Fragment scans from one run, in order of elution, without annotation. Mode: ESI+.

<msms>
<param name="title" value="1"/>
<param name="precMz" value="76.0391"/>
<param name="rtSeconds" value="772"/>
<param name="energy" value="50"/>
<MZ>44.375 48.327 56.297 62.146 67.188 76.039</MZ>
<RelativeIntensity>75.2 72.1 66.4 68.1 67.8 100.0</RelativeIntensity>
</msms>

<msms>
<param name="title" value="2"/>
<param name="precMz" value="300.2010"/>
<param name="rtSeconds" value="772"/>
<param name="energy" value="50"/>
<MZ>54.476 72.416 89.059 95.542 161.132 178.380</MZ>
<RelativeIntensity>87.4 79.1 100.0 91.7 95.7 79.1</RelativeIntensity>
</msms>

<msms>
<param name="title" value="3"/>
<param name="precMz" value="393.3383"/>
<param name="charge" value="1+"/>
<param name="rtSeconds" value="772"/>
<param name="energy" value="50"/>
<MZ>55.229 85.157 94.625 100.343 120.185 219.048 226.586 322.254</MZ>
<RelativeIntensity>27.3 26.4 29.1 32.4 31.6 33.3 30.5 100.0</RelativeIntensity>
</msms>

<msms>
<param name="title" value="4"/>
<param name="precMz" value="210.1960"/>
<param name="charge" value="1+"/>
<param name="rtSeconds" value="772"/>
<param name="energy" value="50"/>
<MZ>55.700 59.237 121.820 133.455 139.123 145.344 154.095</MZ>
<RelativeIntensity>74.6 68.0 88.2 72.1 86.2 69.6 100.0</RelativeIntensity>
</msms>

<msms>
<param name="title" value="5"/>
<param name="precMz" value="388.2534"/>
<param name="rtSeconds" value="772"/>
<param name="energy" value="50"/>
<MZ>55.041 64.978 82.891 192.446</MZ>
<RelativeIntensity>100.0 85.6 91.4 96.3</RelativeIntensity>
</msms>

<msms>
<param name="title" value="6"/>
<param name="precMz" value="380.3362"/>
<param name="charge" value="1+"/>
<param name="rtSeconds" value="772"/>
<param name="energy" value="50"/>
<MZ>95.002 95.023 184.992 336.737</MZ>
<RelativeIntensity>87.8 96.8 100.0 89.4</RelativeIntensity>
</msms>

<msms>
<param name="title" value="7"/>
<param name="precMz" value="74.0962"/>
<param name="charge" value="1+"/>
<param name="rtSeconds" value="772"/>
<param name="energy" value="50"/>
<MZ>46.065 74.096</MZ>
<RelativeIntensity>10.2 100.0</RelativeIntensity>
</msms>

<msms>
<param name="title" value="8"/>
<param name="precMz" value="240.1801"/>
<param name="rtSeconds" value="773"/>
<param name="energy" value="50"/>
<MZ>53.457 83.717 83.827 89.237 96.099 115.551 172.482</MZ>
<RelativeIntensity>100.0 89.1 93.2 94.1 90.0 84.4 90.0</RelativeIntensity>
</msms>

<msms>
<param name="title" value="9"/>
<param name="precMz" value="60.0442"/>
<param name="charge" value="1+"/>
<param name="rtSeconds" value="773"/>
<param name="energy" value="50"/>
<MZ>42.034 43.018 60.044</MZ>
<RelativeIntensity>2.0 36.0 100.0</RelativeIntensity>
</msms>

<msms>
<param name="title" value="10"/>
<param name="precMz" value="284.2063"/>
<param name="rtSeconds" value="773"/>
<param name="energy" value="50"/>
<MZ>94.545 97.762 98.489 243.942</MZ>
<RelativeIntensity>89.0 89.3 100.0 92.2</RelativeIntensity>
</msms>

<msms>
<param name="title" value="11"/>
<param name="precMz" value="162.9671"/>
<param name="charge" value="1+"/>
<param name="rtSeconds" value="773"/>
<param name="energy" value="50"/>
<MZ>40.248 44.089 61.564 76.040 78.821 107.585</MZ>
<RelativeIntensity>81.3 93.5 100.0 98.3 88.1 87.2</RelativeIntensity>
</msms>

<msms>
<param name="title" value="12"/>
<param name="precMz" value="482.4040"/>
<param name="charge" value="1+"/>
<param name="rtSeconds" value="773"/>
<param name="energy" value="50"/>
<MZ>55.275 68.886 78.279 94.089 111.771 125.207</MZ>
<RelativeIntensity>88.5 89.5 84.9 100.0 75.5 76.0</RelativeIntensity>
</msms>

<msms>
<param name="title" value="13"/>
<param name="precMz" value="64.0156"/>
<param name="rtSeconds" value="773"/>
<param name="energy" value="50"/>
<MZ>45.971 55.521 56.958 62.431</MZ>
<RelativeIntensity>84.9 96.7 100.0 95.5</RelativeIntensity>
</msms>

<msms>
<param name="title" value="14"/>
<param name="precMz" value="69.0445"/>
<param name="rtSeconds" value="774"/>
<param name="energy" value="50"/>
<MZ>42.106 64.049 69.045</MZ>
<RelativeIntensity>11.0 9.5 100.0</RelativeIntensity>
</msms>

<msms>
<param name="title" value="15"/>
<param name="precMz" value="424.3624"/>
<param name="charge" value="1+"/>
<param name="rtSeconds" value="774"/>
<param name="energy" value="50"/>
<MZ>59.972 79.001 161.838 178.868 238.142 253.302</MZ>
<RelativeIntensity>86.6 74.1 100.0 91.4 72.6 84.0</RelativeIntensity>
</msms>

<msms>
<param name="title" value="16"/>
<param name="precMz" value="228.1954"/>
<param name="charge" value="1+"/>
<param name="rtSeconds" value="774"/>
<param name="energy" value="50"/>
<MZ>228.267</MZ>
<RelativeIntensity>100.0</RelativeIntensity>
</msms>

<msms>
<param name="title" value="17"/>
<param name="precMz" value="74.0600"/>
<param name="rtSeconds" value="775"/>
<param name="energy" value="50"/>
<MZ>46.065 74.060</MZ>
<RelativeIntensity>100.0 6.7</RelativeIntensity>
</msms>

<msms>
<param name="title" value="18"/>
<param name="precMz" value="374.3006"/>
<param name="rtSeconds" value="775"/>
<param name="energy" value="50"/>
<MZ>59.002 145.897 151.834 155.839 185.050 235.987 251.039</MZ>
<RelativeIntensity>87.3 77.5 79.9 100.0 93.3 94.7 76.4</RelativeIntensity>
</msms>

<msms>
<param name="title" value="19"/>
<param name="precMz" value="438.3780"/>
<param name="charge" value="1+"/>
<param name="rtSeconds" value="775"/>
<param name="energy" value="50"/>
<MZ>64.967 83.044 102.107 307.959 412.147</MZ>
<RelativeIntensity>97.8 83.2 88.1 77.2 100.0</RelativeIntensity>
</msms>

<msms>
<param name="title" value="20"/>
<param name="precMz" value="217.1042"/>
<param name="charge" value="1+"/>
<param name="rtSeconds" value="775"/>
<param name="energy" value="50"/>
<MZ>51.256 59.467</MZ>
<RelativeIntensity>95.5 100.0</RelativeIntensity>
</msms>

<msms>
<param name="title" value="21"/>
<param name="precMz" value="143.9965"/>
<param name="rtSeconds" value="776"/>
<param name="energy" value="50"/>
<MZ>42.584 43.808 50.966 56.862 56.977 67.403 72.081 82.159 82.851</MZ>
<RelativeIntensity>41.6 38.4 38.9 34.8 36.9 37.5 100.0 37.1 38.8</RelativeIntensity>
</msms>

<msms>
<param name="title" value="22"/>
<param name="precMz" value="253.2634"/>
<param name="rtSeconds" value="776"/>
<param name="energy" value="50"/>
<MZ>88.706 170.439 253.263</MZ>
<RelativeIntensity>48.2 59.9 100.0</RelativeIntensity>
</msms>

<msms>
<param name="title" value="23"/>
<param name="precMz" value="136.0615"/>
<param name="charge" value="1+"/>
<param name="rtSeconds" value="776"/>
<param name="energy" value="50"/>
<MZ>118.970 136.062</MZ>
<RelativeIntensity>17.2 100.0</RelativeIntensity>
</msms>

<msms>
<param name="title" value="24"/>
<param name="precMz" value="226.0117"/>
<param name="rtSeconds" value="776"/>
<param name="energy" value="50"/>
<MZ>51.876 56.364 118.069 130.434 131.712</MZ>
<RelativeIntensity>95.5 99.2 100.0 97.6 88.9</RelativeIntensity>
</msms>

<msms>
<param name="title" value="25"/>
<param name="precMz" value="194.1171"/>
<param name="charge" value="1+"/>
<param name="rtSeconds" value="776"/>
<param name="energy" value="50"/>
<MZ>58.065 81.077 107.049 135.044 194.117</MZ>
<RelativeIntensity>28.9 8.2 27.1 100.0 71.6</RelativeIntensity>
</msms>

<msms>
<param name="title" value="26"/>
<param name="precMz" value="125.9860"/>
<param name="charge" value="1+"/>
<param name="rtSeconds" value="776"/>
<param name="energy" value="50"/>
<MZ>84.960 116.324</MZ>
<RelativeIntensity>100.0 44.2</RelativeIntensity>
</msms>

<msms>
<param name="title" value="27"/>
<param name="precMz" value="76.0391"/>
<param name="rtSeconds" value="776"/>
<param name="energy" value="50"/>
<MZ>46.712 57.024 76.039</MZ>
<RelativeIntensity>53.8 54.0 100.0</RelativeIntensity>
</msms>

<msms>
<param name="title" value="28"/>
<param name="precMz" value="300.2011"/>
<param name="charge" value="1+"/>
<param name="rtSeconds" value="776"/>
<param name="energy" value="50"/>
<MZ>55.601 59.743 60.705 66.502 110.275 116.981 118.250 171.854 212.656 221.249</MZ>
<RelativeIntensity>97.9 83.1 100.0 82.3 82.0 88.9 90.8 91.0 87.3 91.7</RelativeIntensity>
</msms>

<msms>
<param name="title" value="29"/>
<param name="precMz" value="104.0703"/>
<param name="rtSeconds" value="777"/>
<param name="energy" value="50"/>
<MZ>58.065</MZ>
<RelativeIntensity>100.0</RelativeIntensity>
</msms>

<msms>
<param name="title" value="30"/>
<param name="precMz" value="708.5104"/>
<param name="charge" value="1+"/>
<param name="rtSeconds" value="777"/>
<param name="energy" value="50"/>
<MZ>156.009 327.079 383.139 495.266 551.327</MZ>
<RelativeIntensity>47.9 85.1 100.0 75.4 95.1</RelativeIntensity>
</msms>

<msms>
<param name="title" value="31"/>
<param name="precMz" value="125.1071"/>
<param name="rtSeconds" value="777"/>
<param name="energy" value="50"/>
<MZ>49.215 55.876 59.942 60.628 125.108</MZ>
<RelativeIntensity>21.4 20.6 23.2 22.7 100.0</RelativeIntensity>
</msms>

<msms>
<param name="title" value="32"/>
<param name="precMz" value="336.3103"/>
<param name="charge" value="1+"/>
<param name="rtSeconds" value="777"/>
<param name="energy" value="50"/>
<MZ>52.505 125.029 141.068 207.834</MZ>
<RelativeIntensity>97.0 96.2 99.0 100.0</RelativeIntensity>
</msms>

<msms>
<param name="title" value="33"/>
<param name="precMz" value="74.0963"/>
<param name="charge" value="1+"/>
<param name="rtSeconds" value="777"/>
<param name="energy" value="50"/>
<MZ>46.065 74.096</MZ>
<RelativeIntensity>10.3 100.0</RelativeIntensity>
</msms>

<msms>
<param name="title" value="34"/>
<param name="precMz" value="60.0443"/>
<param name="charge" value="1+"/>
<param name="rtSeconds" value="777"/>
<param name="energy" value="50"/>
<MZ>40.955 42.034 43.018 60.044</MZ>
<RelativeIntensity>0.9 1.5 34.8 100.0</RelativeIntensity>
</msms>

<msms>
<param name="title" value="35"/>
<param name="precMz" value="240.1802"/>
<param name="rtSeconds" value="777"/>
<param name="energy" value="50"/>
<MZ>59.896 63.666 78.602 92.823 92.953 108.211 164.851 235.384</MZ>
<RelativeIntensity>78.4 84.6 75.9 83.5 95.6 81.2 100.0 89.6</RelativeIntensity>
</msms>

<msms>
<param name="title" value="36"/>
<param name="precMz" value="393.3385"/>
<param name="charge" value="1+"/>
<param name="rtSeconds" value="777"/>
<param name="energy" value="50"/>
<MZ>85.572 87.169 148.788 154.369 190.708 322.253 356.097</MZ>
<RelativeIntensity>26.7 23.8 32.3 27.8 24.9 100.0 30.7</RelativeIntensity>
</msms>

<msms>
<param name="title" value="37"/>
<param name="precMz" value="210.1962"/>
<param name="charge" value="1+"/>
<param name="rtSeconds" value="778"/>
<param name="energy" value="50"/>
<MZ>62.982 147.129 161.283 184.995</MZ>
<RelativeIntensity>98.1 97.9 89.1 100.0</RelativeIntensity>
</msms>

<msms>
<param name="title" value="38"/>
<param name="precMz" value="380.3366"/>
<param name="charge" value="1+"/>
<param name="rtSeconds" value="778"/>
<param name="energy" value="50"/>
<MZ>65.028 67.729 79.638 152.961 229.629 322.152</MZ>
<RelativeIntensity>100.0 77.8 76.4 89.6 88.0 81.2</RelativeIntensity>
</msms>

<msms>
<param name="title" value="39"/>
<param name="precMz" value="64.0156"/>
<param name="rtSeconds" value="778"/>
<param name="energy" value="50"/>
<MZ>40.048 41.760 45.662 45.721 45.780 46.328 46.333 47.901 47.925 48.736 53.775 53.851 56.102 56.752 57.269 59.163 62.060</MZ>
<RelativeIntensity>83.9 83.1 88.5 99.6 91.8 84.7 100.0 91.3 86.7 89.7 84.2 85.3 92.1 83.8 95.8 98.4 96.1</RelativeIntensity>
</msms>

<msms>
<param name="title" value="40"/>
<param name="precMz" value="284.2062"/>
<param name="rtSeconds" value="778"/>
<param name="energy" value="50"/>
<MZ>90.982 110.679 255.583</MZ>
<RelativeIntensity>100.0 94.8 92.4</RelativeIntensity>
</msms>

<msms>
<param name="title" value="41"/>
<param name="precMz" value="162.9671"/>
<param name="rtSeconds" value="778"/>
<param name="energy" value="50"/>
<MZ>40.468 40.723 45.874 90.864 97.160</MZ>
<RelativeIntensity>100.0 98.4 93.0 97.4 95.4</RelativeIntensity>
</msms>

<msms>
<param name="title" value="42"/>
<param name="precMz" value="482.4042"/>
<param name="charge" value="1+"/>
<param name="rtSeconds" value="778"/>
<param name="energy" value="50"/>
<MZ>106.797 137.447 164.077 183.904</MZ>
<RelativeIntensity>85.2 85.5 100.0 86.6</RelativeIntensity>
</msms>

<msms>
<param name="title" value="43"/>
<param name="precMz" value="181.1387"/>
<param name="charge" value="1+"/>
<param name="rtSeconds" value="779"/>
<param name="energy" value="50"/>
<MZ>61.059 74.078 121.088 135.115 174.090 181.140</MZ>
<RelativeIntensity>37.2 100.0 19.1 11.3 5.9 25.5</RelativeIntensity>
</msms>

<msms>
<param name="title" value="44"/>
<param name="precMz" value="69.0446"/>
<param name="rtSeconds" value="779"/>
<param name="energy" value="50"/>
<MZ>52.042 55.543 57.144 69.045</MZ>
<RelativeIntensity>13.4 11.6 10.8 100.0</RelativeIntensity>
</msms>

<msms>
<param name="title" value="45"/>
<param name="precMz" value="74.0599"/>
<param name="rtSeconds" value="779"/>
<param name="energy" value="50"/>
<MZ>46.065 74.060</MZ>
<RelativeIntensity>100.0 5.3</RelativeIntensity>
</msms>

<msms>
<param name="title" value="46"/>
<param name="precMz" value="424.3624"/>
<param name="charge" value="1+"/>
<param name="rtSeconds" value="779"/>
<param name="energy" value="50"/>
<MZ>84.200 204.453 221.452 248.808</MZ>
<RelativeIntensity>83.1 80.4 94.8 100.0</RelativeIntensity>
</msms>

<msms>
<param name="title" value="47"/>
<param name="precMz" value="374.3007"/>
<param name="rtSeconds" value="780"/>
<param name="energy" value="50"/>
<MZ>55.048 160.863 282.093 300.020</MZ>
<RelativeIntensity>95.7 99.0 98.0 100.0</RelativeIntensity>
</msms>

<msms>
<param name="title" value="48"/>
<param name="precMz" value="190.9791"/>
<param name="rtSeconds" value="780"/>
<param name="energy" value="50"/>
<MZ>46.620 62.906 68.575 85.116 128.897</MZ>
<RelativeIntensity>79.9 72.0 84.0 100.0 85.5</RelativeIntensity>
</msms>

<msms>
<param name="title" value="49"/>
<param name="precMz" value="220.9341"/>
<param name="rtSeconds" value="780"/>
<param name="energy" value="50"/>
<MZ>50.793 54.191 54.432 55.456 56.680 56.747 78.786 110.988 166.461 166.841</MZ>
<RelativeIntensity>82.8 89.8 100.0 76.4 75.4 74.1 83.4 78.8 78.1 77.4</RelativeIntensity>
</msms>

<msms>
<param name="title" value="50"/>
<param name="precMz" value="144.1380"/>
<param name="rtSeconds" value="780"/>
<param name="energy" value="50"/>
<MZ>43.876 46.082 72.081 113.905</MZ>
<RelativeIntensity>42.9 43.1 100.0 42.9</RelativeIntensity>
</msms>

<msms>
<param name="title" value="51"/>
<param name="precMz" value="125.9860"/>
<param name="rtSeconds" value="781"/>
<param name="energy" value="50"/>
<MZ>49.804 83.274 84.960 91.130 94.031 98.729 107.490</MZ>
<RelativeIntensity>70.0 62.1 100.0 63.3 60.9 52.0 59.0</RelativeIntensity>
</msms>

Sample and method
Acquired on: Thermo Orbitrap Exploris 240
Run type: blank
Data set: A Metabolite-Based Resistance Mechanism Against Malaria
